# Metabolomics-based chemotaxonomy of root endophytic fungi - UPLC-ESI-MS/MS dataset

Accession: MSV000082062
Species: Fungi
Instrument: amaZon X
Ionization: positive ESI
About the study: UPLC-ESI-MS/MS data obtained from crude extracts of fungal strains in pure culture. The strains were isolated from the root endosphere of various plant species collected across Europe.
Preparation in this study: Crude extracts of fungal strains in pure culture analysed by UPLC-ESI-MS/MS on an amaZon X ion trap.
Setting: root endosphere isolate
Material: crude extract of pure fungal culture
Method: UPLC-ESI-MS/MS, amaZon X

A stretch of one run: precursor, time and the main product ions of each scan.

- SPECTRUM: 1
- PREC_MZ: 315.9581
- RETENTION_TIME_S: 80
Peak m/z     Abundance
100.0794     31
111.0708     100
128.0448     33
131.1084     5
135.1185     6
147.0844     7
153.0238     26
154.1468     4
156.0467     5
161.0688     6
170.9374     13
188.0269     5
216.1086     13
238.0729     9
240.1727     5
243.2056     4
255.0098     7
256.0593     10
264.0951     4
268.9774     5
270.9166     4
273.0799     5
273.9831     39
275.2081     6
279.0788     6
283.9092     6
284.8849     5
286.9094     6
288.1932     7
293.8783     10
296.2249     31
297.1454     20
298.0362     9
299.0960     10
301.6782     7
313.8975     5
END

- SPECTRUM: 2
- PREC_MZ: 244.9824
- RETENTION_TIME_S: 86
Peak m/z     Abundance
105.0532     7
120.0473     100
131.0641     9
133.1157     8
143.0099     5
155.1568     6
159.0218     7
161.0723     10
165.0758     6
166.1467     6
167.1464     6
175.0805     9
186.2064     11
189.0699     23
197.0249     7
199.1000     15
199.9032     7
201.0188     52
207.0514     13
209.1037     21
215.0982     53
216.1161     9
217.1208     59
220.1977     13
224.8744     6
225.1316     9
226.1010     39
227.0428     13
242.9007     11
END

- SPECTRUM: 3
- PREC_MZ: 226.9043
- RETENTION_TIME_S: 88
Peak m/z     Abundance
131.0222     2
139.1173     3
161.8968     3
165.0127     4
166.0219     4
167.0297     56
171.0066     3
180.0598     2
182.9963     100
184.0070     2
190.0381     4
191.0222     3
202.8790     3
207.1223     6
208.1357     3
208.9757     22
209.1735     10
224.0226     3
224.8320     4
END

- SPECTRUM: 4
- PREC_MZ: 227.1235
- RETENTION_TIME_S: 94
Peak m/z     Abundance
109.0160     4
112.9589     3
141.9861     3
150.9806     3
163.0218     5
166.0218     5
167.0180     79
170.0836     3
178.9904     3
181.0528     4
183.0261     100
184.8641     3
194.0252     11
194.0991     3
197.1469     3
200.9279     3
201.7718     3
207.0963     19
208.9956     28
209.7676     7
211.9589     4
213.1165     4
END

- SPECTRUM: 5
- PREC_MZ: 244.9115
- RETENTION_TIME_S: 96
Peak m/z     Abundance
102.1231     9
120.0638     98
152.9281     10
161.0481     11
172.9746     10
175.0843     11
175.8970     7
182.8809     20
183.9309     6
186.1408     15
187.1255     19
189.1334     11
197.1686     12
198.0529     7
201.0779     28
209.2081     7
215.0865     75
215.9802     7
217.0893     100
220.1351     10
223.0843     8
225.0960     32
226.0816     26
226.8846     24
230.2719     9
230.9286     12
END

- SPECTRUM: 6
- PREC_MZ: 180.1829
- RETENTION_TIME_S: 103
Peak m/z     Abundance
103.0845     13
110.8961     6
120.0250     22
152.9541     17
153.1649     5
158.8659     13
159.0625     6
159.9197     100
160.9273     5
163.0842     13
163.8956     4
END

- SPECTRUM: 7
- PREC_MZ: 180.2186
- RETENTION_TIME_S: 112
Peak m/z     Abundance
122.0564     17
147.8645     4
150.0533     6
152.0515     4
153.1180     42
158.8216     16
159.9264     100
160.8709     13
161.0918     34
161.9062     4
162.1968     8
165.1468     24
END

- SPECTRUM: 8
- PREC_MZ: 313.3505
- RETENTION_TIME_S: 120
Peak m/z     Abundance
103.1397     18
109.1121     34
111.1044     24
123.1073     100
128.0843     20
135.0829     40
144.9876     29
154.0217     24
172.0016     18
172.1942     37
190.0221     30
218.8643     23
219.0855     49
237.1694     21
238.2110     19
238.9954     25
244.9989     57
247.2405     17
251.9673     25
253.2019     41
257.2292     77
266.0726     27
270.0852     29
272.1202     22
284.9904     19
290.9866     19
293.3339     24
293.9145     49
294.1174     57
295.0798     64
295.9193     25
296.3587     79
310.9292     24
END

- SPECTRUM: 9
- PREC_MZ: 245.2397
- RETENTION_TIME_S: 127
Peak m/z     Abundance
115.9906     10
120.0710     84
130.0293     8
131.0216     5
133.1682     4
154.0136     7
157.0778     10
159.0215     8
165.0531     6
167.0080     6
171.0969     5
181.1294     4
183.0217     7
187.1151     4
197.1091     8
199.1698     6
201.0741     21
201.2588     5
207.0229     10
209.0998     14
212.9301     8
215.1974     77
216.0687     11
217.0419     100
220.8670     6
225.0575     13
225.2289     8
225.9268     13
226.8682     4
227.2131     5
228.0828     5
241.7754     5
242.9279     5
END

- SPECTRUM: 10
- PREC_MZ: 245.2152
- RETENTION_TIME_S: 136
Peak m/z     Abundance
120.0527     70
134.9060     9
159.9905     11
165.0222     6
171.0410     7
173.0172     6
175.2001     8
183.0512     9
197.0987     19
197.9284     6
198.1504     13
198.9738     5
200.0794     13
201.0240     22
209.0465     19
215.1652     100
216.0311     27
217.0932     80
225.0865     30
226.1033     17
227.1485     20
228.0608     12
232.2406     7
END

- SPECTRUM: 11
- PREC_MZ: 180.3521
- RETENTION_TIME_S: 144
Peak m/z     Abundance
120.0174     84
122.9281     19
137.0845     26
152.9952     100
155.8903     33
158.9880     18
160.0897     36
161.0348     39
END

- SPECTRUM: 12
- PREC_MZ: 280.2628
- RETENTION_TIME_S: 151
Peak m/z     Abundance
109.0702     2
110.0948     2
120.0331     4
121.0759     2
124.0076     2
136.0159     2
137.9850     3
147.9887     3
150.0139     4
153.0193     11
154.1080     5
161.0815     6
161.8878     4
165.0318     2
166.0635     3
167.9128     3
174.9957     2
176.0558     3
177.9637     3
180.0325     100
181.0963     2
182.0079     18
187.0281     3
202.0833     3
204.9968     12
207.0502     4
207.9940     4
230.9936     4
233.0816     4
237.9991     4
243.1655     9
248.0677     3
249.0389     8
252.1017     7
262.0176     5
263.0750     3
END
